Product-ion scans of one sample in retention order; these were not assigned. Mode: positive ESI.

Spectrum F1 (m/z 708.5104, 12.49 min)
| m/z | rel. int. |
|---|---|
| 62.0677 | 4 |
| 72.0130 | 4 |
| 104.9806 | 4 |
| 117.9013 | 4 |
| 137.9064 | 5 |
| 138.1239 | 4 |
| 252.0430 | 5 |
| 256.2328 | 5 |
| 268.2559 | 5 |
| 282.7438 | 4 |
| 420.6928 | 5 |
| 439.1999 | 9 |
| 447.0921 | 4 |
| 495.2647 | 100 |
| 551.3271 | 99 |
| 607.3892 | 36 |
| 646.0272 | 4 |

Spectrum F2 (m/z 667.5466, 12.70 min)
| m/z | rel. int. |
|---|---|
| 125.8767 | 2 |
| 204.9989 | 2 |
| 311.2926 | 23 |
| 312.2961 | 20 |
| 394.1972 | 2 |
| 436.4531 | 2 |
| 476.4614 | 2 |
| 667.5468 | 100 |

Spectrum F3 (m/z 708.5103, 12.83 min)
| m/z | rel. int. |
|---|---|
| 107.9961 | 4 |
| 117.0901 | 4 |
| 132.8890 | 4 |
| 157.2038 | 4 |
| 196.0485 | 4 |
| 227.1985 | 7 |
| 244.2383 | 4 |
| 251.0109 | 4 |
| 253.8443 | 4 |
| 324.1102 | 4 |
| 351.3099 | 4 |
| 359.9588 | 4 |
| 384.7325 | 6 |
| 398.0821 | 4 |
| 412.3505 | 6 |
| 439.1985 | 8 |
| 468.5717 | 4 |
| 495.2641 | 93 |
| 551.3265 | 100 |
| 574.4510 | 4 |
| 607.3890 | 33 |
| 663.4468 | 6 |

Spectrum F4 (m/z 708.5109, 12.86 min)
| m/z | rel. int. |
|---|---|
| 69.9568 | 5 |
| 77.9786 | 4 |
| 83.8789 | 4 |
| 87.8797 | 4 |
| 91.9296 | 4 |
| 121.0919 | 4 |
| 136.0758 | 4 |
| 146.9371 | 4 |
| 156.8385 | 4 |
| 168.0337 | 4 |
| 235.7458 | 4 |
| 302.3685 | 4 |
| 332.2273 | 4 |
| 368.3196 | 4 |
| 370.9786 | 4 |
| 439.2018 | 11 |
| 475.3737 | 4 |
| 495.2638 | 99 |
| 551.3265 | 100 |
| 573.0309 | 5 |
| 607.3875 | 33 |

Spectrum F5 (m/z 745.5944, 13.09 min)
| m/z | rel. int. |
|---|---|
| 65.9083 | 6 |
| 89.9858 | 6 |
| 93.9029 | 6 |
| 109.1006 | 10 |
| 185.0332 | 7 |
| 195.0986 | 70 |
| 285.9825 | 8 |
| 309.3870 | 7 |
| 413.0392 | 6 |
| 443.7555 | 7 |
| 457.6895 | 7 |
| 461.3215 | 13 |
| 467.3749 | 34 |
| 489.3541 | 100 |
| 551.4973 | 23 |
| 573.4796 | 16 |
| 677.3369 | 6 |
| 745.5948 | 79 |

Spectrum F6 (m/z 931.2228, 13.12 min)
| m/z | rel. int. |
|---|---|
| 67.0594 | 4 |
| 117.9816 | 4 |
| 122.9384 | 3 |
| 140.8788 | 4 |
| 163.1539 | 4 |
| 223.1500 | 4 |
| 251.0756 | 4 |
| 255.9058 | 5 |
| 501.3203 | 4 |
| 620.5377 | 7 |
| 694.5239 | 5 |
| 846.3104 | 4 |
| 931.2213 | 100 |

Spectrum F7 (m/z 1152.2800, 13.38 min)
| m/z | rel. int. |
|---|---|
| 111.8419 | 9 |
| 113.0583 | 9 |
| 132.8519 | 8 |
| 154.9145 | 8 |
| 188.1401 | 8 |
| 204.9005 | 8 |
| 308.1544 | 8 |
| 356.8929 | 8 |
| 388.0655 | 8 |
| 531.6599 | 11 |
| 550.3259 | 8 |
| 567.4348 | 16 |
| 599.8495 | 9 |
| 617.3005 | 9 |
| 656.7619 | 8 |
| 657.3850 | 9 |
| 821.5656 | 8 |
| 850.5283 | 9 |
| 888.1697 | 9 |
| 1065.6049 | 8 |
| 1087.4142 | 8 |
| 1152.2791 | 100 |

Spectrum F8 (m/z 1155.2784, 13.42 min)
| m/z | rel. int. |
|---|---|
| 71.0496 | 6 |
| 75.0349 | 6 |
| 82.9040 | 6 |
| 87.8942 | 6 |
| 109.0625 | 5 |
| 109.8521 | 6 |
| 113.0934 | 5 |
| 168.9511 | 6 |
| 178.8116 | 6 |
| 207.9043 | 7 |
| 290.9575 | 6 |
| 297.1322 | 6 |
| 298.9372 | 6 |
| 372.7759 | 7 |
| 405.6595 | 6 |
| 443.1561 | 6 |
| 529.1808 | 6 |
| 620.7993 | 6 |
| 858.5258 | 6 |
| 1155.2755 | 100 |

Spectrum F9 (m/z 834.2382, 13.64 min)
| m/z | rel. int. |
|---|---|
| 91.0569 | 30 |
| 149.0446 | 19 |
| 167.0549 | 61 |
| 225.0424 | 28 |
| 239.0943 | 90 |
| 240.0950 | 26 |
| 241.0911 | 21 |
| 285.0085 | 21 |
| 299.0608 | 100 |
| 300.0612 | 39 |
| 301.0587 | 40 |
| 303.0189 | 14 |
| 344.9752 | 14 |
| 355.0685 | 85 |
| 356.0690 | 46 |
| 357.0666 | 62 |
| 359.0269 | 41 |
| 360.0270 | 24 |
| 361.0251 | 32 |
| 373.0794 | 18 |
| 375.0767 | 16 |
| 417.0302 | 13 |

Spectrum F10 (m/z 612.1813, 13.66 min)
| m/z | rel. int. |
|---|---|
| 91.0570 | 48 |
| 167.0552 | 33 |
| 221.0840 | 9 |
| 239.0946 | 57 |
| 240.0952 | 22 |
| 241.0916 | 27 |
| 268.9768 | 10 |
| 285.0088 | 19 |
| 286.0092 | 10 |
| 287.0103 | 14 |
| 299.0610 | 39 |
| 300.0622 | 16 |
| 301.0585 | 34 |
| 303.0196 | 12 |
| 305.0188 | 11 |
| 355.0692 | 62 |
| 356.0694 | 35 |
| 357.0671 | 100 |
| 373.0792 | 13 |
| 375.0771 | 20 |
| 417.0356 | 10 |
| 420.9923 | 21 |

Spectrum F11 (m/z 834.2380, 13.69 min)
| m/z | rel. int. |
|---|---|
| 91.0570 | 30 |
| 149.0443 | 19 |
| 167.0549 | 68 |
| 221.0837 | 14 |
| 225.0421 | 32 |
| 239.0943 | 87 |
| 240.0950 | 23 |
| 241.0913 | 27 |
| 285.0093 | 19 |
| 299.0609 | 100 |
| 300.0608 | 39 |
| 301.0583 | 52 |
| 303.0194 | 16 |
| 344.9751 | 17 |
| 355.0690 | 87 |
| 356.0694 | 44 |
| 357.0661 | 60 |
| 359.0276 | 45 |
| 360.0273 | 20 |
| 361.0254 | 23 |
| 373.0775 | 21 |
| 417.0332 | 14 |

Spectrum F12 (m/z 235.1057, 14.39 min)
| m/z | rel. int. |
|---|---|
| 111.0532 | 18 |
| 113.9631 | 2 |
| 131.9746 | 2 |
| 151.0387 | 48 |
| 154.9902 | 2 |
| 175.1110 | 1 |
| 179.1065 | 1 |
| 211.9280 | 1 |
| 217.1223 | 1 |
| 217.1591 | 1 |
| 226.8931 | 1 |
| 235.1060 | 100 |

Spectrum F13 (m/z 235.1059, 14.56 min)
| m/z | rel. int. |
|---|---|
| 111.0531 | 18 |
| 131.9732 | 2 |
| 151.0386 | 48 |
| 175.1105 | 1 |
| 211.9264 | 1 |
| 217.0843 | 1 |
| 217.1209 | 2 |
| 217.1570 | 1 |
| 235.1058 | 100 |

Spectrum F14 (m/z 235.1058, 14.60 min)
| m/z | rel. int. |
|---|---|
| 111.0531 | 18 |
| 131.9739 | 2 |
| 151.0385 | 51 |
| 179.1066 | 1 |
| 189.0914 | 1 |
| 217.1226 | 2 |
| 217.1585 | 1 |
| 235.1057 | 100 |

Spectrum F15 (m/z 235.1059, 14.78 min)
| m/z | rel. int. |
|---|---|
| 111.0532 | 15 |
| 151.0386 | 48 |
| 193.1230 | 1 |
| 207.0550 | 1 |
| 217.1230 | 1 |
| 217.1598 | 1 |
| 235.1059 | 100 |

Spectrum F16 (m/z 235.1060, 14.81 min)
| m/z | rel. int. |
|---|---|
| 111.0532 | 17 |
| 131.9735 | 1 |
| 151.0385 | 48 |
| 175.1103 | 1 |
| 211.9264 | 1 |
| 217.0846 | 1 |
| 217.1210 | 1 |
| 217.1573 | 2 |
| 235.1057 | 100 |

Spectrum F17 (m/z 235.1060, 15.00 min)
| m/z | rel. int. |
|---|---|
| 111.0532 | 17 |
| 131.9737 | 1 |
| 151.0387 | 50 |
| 175.1111 | 1 |
| 207.0538 | 1 |
| 217.1212 | 1 |
| 217.1582 | 2 |
| 235.1060 | 100 |

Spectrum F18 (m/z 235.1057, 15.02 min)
| m/z | rel. int. |
|---|---|
| 111.0532 | 16 |
| 151.0386 | 46 |
| 217.1579 | 1 |
| 235.1057 | 100 |

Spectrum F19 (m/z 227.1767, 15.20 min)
| m/z | rel. int. |
|---|---|
| 100.1117 | 64 |
| 117.1385 | 2 |
| 175.8455 | 2 |
| 209.1645 | 41 |
| 227.1751 | 100 |

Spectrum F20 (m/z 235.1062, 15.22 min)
| m/z | rel. int. |
|---|---|
| 92.9101 | 2 |
| 95.0805 | 2 |
| 98.1202 | 2 |
| 111.0533 | 16 |
| 132.0230 | 2 |
| 151.0386 | 53 |
| 172.8273 | 2 |
| 179.1062 | 4 |
| 194.9286 | 2 |
| 214.0756 | 2 |
| 217.1210 | 4 |
| 230.0154 | 2 |
| 235.1060 | 100 |

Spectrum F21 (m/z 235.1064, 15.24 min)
| m/z | rel. int. |
|---|---|
| 55.9651 | 2 |
| 111.0536 | 16 |
| 137.0361 | 2 |
| 151.0387 | 49 |
| 152.0190 | 2 |
| 153.8136 | 2 |
| 157.8221 | 2 |
| 172.8201 | 2 |
| 179.1063 | 2 |
| 217.1584 | 3 |
| 235.1062 | 100 |

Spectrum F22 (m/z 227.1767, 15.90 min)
| m/z | rel. int. |
|---|---|
| 100.1117 | 67 |
| 117.1383 | 3 |
| 209.1644 | 43 |
| 227.1750 | 100 |

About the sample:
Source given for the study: environmental samples
MS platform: LTQ Orbitrap Elite
Material: sea spray aerosol on filter
Study: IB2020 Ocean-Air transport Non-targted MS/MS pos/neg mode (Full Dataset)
